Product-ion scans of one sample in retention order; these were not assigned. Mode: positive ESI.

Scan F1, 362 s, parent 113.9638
113.9635;999
110.0141;128
106.0272;120
102.0067;117
100.9442;244
99.0067;162
97.0123;144
91.0030;98

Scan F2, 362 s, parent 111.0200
107.0100;36
106.0135;45
101.0155;23
100.0180;29
99.9486;21
99.0124;98
98.0034;65
97.0282;59
97.0096;108
96.0102;342
93.0007;26
89.0003;44
88.0237;45
88.0039;193
87.0038;999
83.9955;45
82.9960;124
81.9368;22
78.9988;84
77.9978;269

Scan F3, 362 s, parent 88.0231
86.0057;999
81.9982;87
77.9993;354
77.0016;193

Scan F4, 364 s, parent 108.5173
106.0135;87
105.0133;49
104.0359;77
99.9539;52
98.0136;260
96.0102;589
95.0116;166
89.9371;91
87.0858;26
87.0043;999
86.0068;661
82.9964;192
82.1027;87
82.0031;110
81.9368;148
81.0695;148
80.9356;94
77.9982;253
77.0020;174

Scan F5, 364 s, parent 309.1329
307.2784;563
307.2161;450
307.1063;493
254.1502;464
251.0951;718
250.0745;507
249.1491;591
240.1145;450
239.1172;464
237.1008;577
203.0626;479
195.1049;802
193.0856;507
181.0822;999
171.0166;436
159.0315;479
140.0100;450
138.0959;479
126.0547;760
124.0797;549
123.0441;830
121.0188;844
120.0857;436
120.0547;619
115.0568;450
112.0525;422
97.0623;493
79.0541;450

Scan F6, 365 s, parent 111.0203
106.0138;26
100.0126;49
99.9485;21
99.0135;103
98.0032;110
97.0100;101
96.0087;357
89.0029;70
88.0229;37
88.0040;256
87.0042;999
82.9972;80
79.9977;25
78.9994;76
77.9984;206

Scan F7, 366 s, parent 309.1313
309.1303;999
307.2137;74
307.1569;112
267.0553;80
265.1484;78
251.9597;86
240.1205;76
237.1124;186
237.0556;93
235.0996;76
209.0762;88
195.0897;84
191.1046;133
179.0679;91
167.0344;76
141.9541;101
137.0581;124
123.1167;80
123.0439;137
121.1012;78
121.0150;78
119.9966;82
119.0842;78
111.0883;74
99.0817;91
83.0862;141
81.0703;76
79.0153;72

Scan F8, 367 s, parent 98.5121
96.0100;285
95.0115;155
88.0040;126
87.0039;999
82.9970;115
81.0690;173
78.0001;137

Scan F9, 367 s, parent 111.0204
106.0149;89
100.0136;48
99.9470;34
99.0133;160
98.0049;96
97.0088;261
96.0097;330
89.0024;43
88.0044;254
87.0042;999
83.9969;110
82.9959;180
81.9376;54
79.9968;52
78.9983;99
77.9991;418

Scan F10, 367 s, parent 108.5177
106.0330;66
100.9439;64
99.9466;132
98.0108;79
96.9982;108
96.0092;207
89.0073;62
87.0040;999
86.0055;313
81.9986;112
77.9987;331
77.0020;157

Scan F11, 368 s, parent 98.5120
96.0089;397
93.0212;145
88.0044;404
87.0040;999
81.9988;115
80.9753;81
78.9995;145
77.9980;262

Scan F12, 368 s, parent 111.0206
107.0128;35
106.0161;75
102.0354;21
101.0019;27
100.0095;83
99.9514;33
99.0135;170
98.9612;23
98.8517;22
98.0079;143
97.0276;29
97.0085;181
96.0090;270
94.0000;36
93.0042;39
89.0006;65
88.0220;80
88.0044;528
87.0040;999
85.0010;27
83.9949;56
82.9971;170
81.9379;36
79.9948;49
79.0000;214
78.0953;23
77.9987;653
75.9487;23

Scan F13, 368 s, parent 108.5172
99.9469;290
96.0081;453
95.0117;185
87.0035;999
86.0064;536
82.9961;400
82.0001;73
81.0570;110
77.9988;429
77.0001;83

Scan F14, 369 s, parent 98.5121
97.0092;106
96.0075;192
95.0116;54
89.9415;57
88.0036;270
87.0039;999
86.9789;65
78.9989;187
77.9988;272

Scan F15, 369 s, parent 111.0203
109.0176;36
108.0167;27
107.0149;21
106.0153;96
100.0128;101
99.9473;24
99.0141;148
98.0047;93
97.0098;357
96.0092;522
93.0014;21
89.0010;102
88.0038;333
87.0041;999
84.9433;21
83.9961;26
82.9966;159
79.9954;31
78.9986;128
77.9985;537

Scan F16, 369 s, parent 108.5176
100.1336;110
96.0096;736
87.0037;999
86.0250;114
86.0040;145
82.9963;322
81.9358;169
77.9984;629

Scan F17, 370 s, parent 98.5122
97.0073;325
96.0099;325
88.0047;658
87.0042;999
82.9943;107
78.0004;341

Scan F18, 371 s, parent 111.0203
109.0187;70
107.0131;34
100.0119;40
99.9482;29
99.0137;101
98.0005;65
97.0260;41
97.0090;245
96.0089;308
91.0062;27
89.0032;53
88.0243;34
88.0038;206
87.0041;999
84.9953;26
82.9965;98
78.9989;129
77.9983;457

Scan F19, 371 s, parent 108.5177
99.9479;79
98.0117;197
97.0151;112
96.0113;218
90.9486;47
88.9520;27
87.0036;999
86.0066;362
85.0092;60
82.9957;118
81.9348;60
77.9984;186
76.9997;124

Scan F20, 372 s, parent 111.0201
107.0140;21
106.0161;88
100.0123;63
99.0121;72
98.0037;74
97.0094;255
96.0095;407
93.0034;22
91.0054;21
90.0050;37
89.0027;78
88.0240;33
88.0038;306
87.0039;999
83.9962;33
82.9962;80
79.9970;73
78.9992;91
77.9987;343

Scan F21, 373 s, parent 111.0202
106.0145;108
105.0132;23
100.0139;61
99.9470;33
99.0135;122
98.9981;77
98.0033;92
97.0085;240
96.0094;465
91.0053;25
90.0059;20
89.0014;107
88.0037;333
87.0040;999
83.9954;40
82.9969;190
79.9971;61
78.9990;198
77.9993;260

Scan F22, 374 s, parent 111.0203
107.0136;49
106.0161;60
100.0126;66
99.9463;38
99.0139;160
98.0061;164
97.0304;50
97.0096;285
96.0097;361
89.0020;168
88.0044;411
87.0039;999
84.9957;21
82.9965;75
79.9970;57
78.9992;161
77.9984;403

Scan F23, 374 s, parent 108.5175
98.9513;188
98.0161;137
96.0103;339
87.0043;999
86.0051;296
83.0303;34
82.9977;245
82.9783;85
81.9992;262
81.0714;185
77.9990;467
77.0004;148

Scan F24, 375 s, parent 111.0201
109.0191;44
106.0131;71
100.0129;72
99.0129;167
98.0040;149
97.0277;57
97.0095;223
96.0097;387
93.0019;24
90.0066;65
89.0016;70
88.0045;363
87.0246;27
87.0042;999
82.9965;103
79.9968;36
78.9988;222
77.9987;358

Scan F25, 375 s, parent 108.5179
99.9497;123
98.0133;225
96.0095;380
95.0911;35
95.0014;110
88.0034;118
87.0049;999
86.0070;200
82.9955;155
81.9384;130
81.0714;65
79.0398;35
77.9978;356

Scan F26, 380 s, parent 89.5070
88.0044;220
87.0046;999
86.0060;79
82.9982;61
79.0180;33
78.9986;60
77.9981;310
77.0021;25

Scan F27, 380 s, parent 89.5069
88.0044;171
87.0039;999
86.8824;28
86.0056;96
82.9967;103
81.9980;24
79.0155;48
78.9983;73
77.9976;238
77.0012;25

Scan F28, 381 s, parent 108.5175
98.9542;108
98.0115;631
96.0114;333
94.0061;182
93.9579;208
87.0050;999
86.0069;739
85.0095;182
82.9948;156
81.9958;125
79.8864;82
77.9983;787
77.0025;389

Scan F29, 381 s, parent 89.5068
88.0042;191
87.0037;999
86.0048;33
82.9963;114
81.9948;21
77.9983;247

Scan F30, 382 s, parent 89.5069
88.0048;165
87.0038;999
83.9955;43
82.9967;141
77.9986;456

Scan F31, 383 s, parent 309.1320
309.1344;999
307.2265;59
307.1788;71
307.1477;88
293.2773;49
269.2835;117
258.8687;51
251.1291;64
237.1095;59
221.8860;46
220.9077;47
200.8666;59
197.1388;51
195.1039;130
193.0351;46
181.0848;139
179.0700;68
177.0898;46
172.9934;60
170.0599;67
163.1130;68
163.0764;47
156.0859;47
153.0497;54
139.0054;54
123.0418;150
113.0562;50
109.0668;51

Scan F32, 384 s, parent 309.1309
309.1332;999
289.1512;76
279.1157;80
275.1382;63
264.9180;74
260.9705;65
251.0922;65
244.1007;69
237.1018;104
226.9825;65
223.0986;87
202.0979;59
185.1262;80
181.0858;115
179.0691;156
177.0917;80
165.0868;61
164.0790;95
163.1450;74
163.0768;102
156.9766;80
152.9924;72
149.1371;89
147.0296;71
135.0406;72
123.1150;108
123.0423;149
108.0576;95

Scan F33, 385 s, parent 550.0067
548.4982;190
547.4870;792
547.3492;172
547.2635;165
546.4835;255
528.9851;379
526.9982;320
471.9850;214
343.1335;179
329.1656;265
279.1176;241
271.1143;241
261.0046;172
247.9336;265
235.1326;248
229.9258;234
223.0954;196
222.1436;245
203.1813;200
191.0306;165
183.1063;158
139.0403;186
137.0578;265
123.0414;327
117.0003;207
115.9600;999
95.0112;241
83.0840;262

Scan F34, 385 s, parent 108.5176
98.0123;173
97.0014;81
95.0106;171
87.0037;999
86.0046;121
82.9961;189
81.9984;154
81.9372;53
77.9986;101
77.0015;461

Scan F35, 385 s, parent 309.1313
309.1291;999
290.1327;96
273.2711;127
269.9678;104
257.0880;86
251.1380;114
237.1149;129
202.1103;89
183.0581;109
179.1098;124
179.0522;89
177.1292;91
177.0863;91
175.0315;132
169.9899;157
164.0813;117
163.0699;157
155.0892;94
153.1234;84
153.0386;86
146.0522;86
125.0600;112
124.9580;81
124.1216;84
111.1163;104
97.0633;94
87.0806;84
83.0498;185

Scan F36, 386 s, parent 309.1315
309.1325;999
267.1205;74
242.0843;74
237.1106;166
195.1035;125
185.0290;82
181.0876;72
175.0722;80
173.1059;74
163.0777;125
146.9941;70
141.9604;70
137.1337;88
137.0552;92
132.0587;105
129.0771;80
124.9918;95
123.0797;228
123.0447;95
118.9763;78
111.1192;84
109.1024;86
97.0646;74
95.0855;88
93.0343;76
85.0634;88
83.0104;105
75.0058;70

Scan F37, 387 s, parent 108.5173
98.0145;184
96.0088;544
95.0101;189
90.9075;34
87.0043;999
86.0055;483
82.9967;288
81.9343;35
80.9397;50
79.9403;53
77.9989;303
77.0012;108

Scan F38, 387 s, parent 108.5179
99.1354;38
98.0145;112
97.0107;43
96.0109;270
95.0105;50
87.0036;999
86.0070;315
77.9981;472
77.0016;93

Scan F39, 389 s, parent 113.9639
113.9635;999
108.9586;113
108.0149;82
102.9985;85
100.0057;76
99.0061;145
97.0647;102
91.0224;80
90.9321;53
89.9998;93
80.9947;229

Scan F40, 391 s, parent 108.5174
99.9461;58
98.0138;230
96.0099;222
95.0136;54
90.9471;44
88.0052;39
87.0037;999
86.0064;373
85.0063;66
82.9967;248
81.9969;52
81.0682;96
79.9750;22
79.9464;48
78.0001;144
77.0007;73

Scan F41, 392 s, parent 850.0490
850.0458;152
847.4401;36
809.0217;139
807.9987;999
675.9739;92
655.9766;48
563.9153;33
543.9674;133
471.2181;49
454.2629;33
411.9402;33
257.9410;59
248.9179;46
247.9290;47
247.0015;38
245.9414;73
238.9554;56
235.9806;35
216.9527;38
212.9212;49
209.0814;33
207.9218;99
206.9894;36
181.0851;41
151.0754;34
137.0568;47
123.0811;49
123.0415;48

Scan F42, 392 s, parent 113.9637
113.9636;999
105.9394;97
103.9516;74
102.0115;104
100.9426;74
99.0051;208
91.9551;76
90.9496;135
89.9900;66
86.0634;99
85.9461;56
84.9437;69
81.9958;112
75.9445;74

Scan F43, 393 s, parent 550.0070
547.4138;304
547.2880;296
546.4897;365
536.9998;292
527.9910;334
526.9923;460
510.9845;285
489.2167;194
469.4877;190
456.2383;205
401.1698;243
355.1987;209
318.8920;190
293.1049;247
277.1790;190
271.1226;220
251.1275;308
229.9210;194
215.0584;232
197.0797;266
195.0981;334
133.9684;661
121.0682;308
115.9619;999
113.9635;198
111.0790;285
97.0679;327
95.0091;448

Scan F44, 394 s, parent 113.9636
113.9635;999
107.0643;64
102.0094;198
100.0031;78
99.0051;64
97.0648;61
96.9357;38
93.9536;35
93.0097;77
90.9506;47
90.0179;60
90.0009;115
81.9988;74
81.0327;67
75.9355;88

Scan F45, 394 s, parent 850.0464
850.0541;186
809.0063;227
808.0027;999
761.0183;39
675.9888;161
472.9459;46
463.2350;45
455.2419;42
342.9422;44
340.1345;40
317.9297;74
299.9248;51
282.0024;44
248.9156;94
246.9200;77
243.9406;43
242.0966;41
237.1094;65
227.9201;42
215.1455;43
195.0987;43
185.0828;50
165.9428;52
152.0846;42
139.0685;42
123.0410;67
114.9896;46
97.0644;43

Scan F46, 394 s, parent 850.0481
850.0514;121
809.9946;42
809.0027;169
808.0018;999
693.9939;29
675.9839;76
657.9818;30
655.9695;47
563.9691;33
561.2465;29
543.9648;28
451.9651;52
405.2329;26
401.0305;27
341.1578;27
339.9762;27
319.9304;30
317.9402;28
245.9400;92
243.0083;30
233.9818;33
228.9112;50
227.9239;27
219.1165;27
173.9972;31
154.9969;27
137.0598;26
123.0403;40

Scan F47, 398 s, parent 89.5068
88.0037;114
87.0618;46
87.0041;999
86.0079;52
82.9962;101
78.9986;119
77.9993;380

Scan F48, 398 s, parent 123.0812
123.0809;887
115.9423;66
113.9637;999
113.9421;45
109.9398;69
108.9597;84
99.9464;480
98.9442;51
97.9320;73
90.0217;116
88.0230;73
83.0622;54
81.9357;144
77.0371;146

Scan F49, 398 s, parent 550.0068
547.8123;190
547.3958;194
547.2807;173
536.9803;173
528.1801;198
526.9885;239
471.9807;285
425.9868;215
269.1310;206
253.1453;215
235.1649;178
227.9273;339
225.1476;169
211.1009;215
205.0879;165
201.0344;186
197.0890;264
193.0814;244
172.1013;169
171.0629;202
146.0227;194
144.9831;165
125.0242;178
123.0409;557
115.9591;999
99.0772;173
99.0427;190
97.0641;252

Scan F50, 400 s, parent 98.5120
97.0100;369
96.0098;515
89.9394;69
88.9997;192
88.0048;467
87.0046;999
83.9957;50
82.9973;156
78.9995;261
77.9986;446
76.9993;67

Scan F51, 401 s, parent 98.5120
97.0086;272
96.0097;281
93.9983;60
93.0051;60
89.0035;64
88.0225;70
88.0032;197
87.1111;27
87.0300;67
87.0037;999
86.0041;63
82.0008;57
79.0524;57
77.9986;194

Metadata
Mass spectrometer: maXis
Method: maXis
Run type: blank
Dataset: UCSF E lenta cultures of 30 isolates
MassIVE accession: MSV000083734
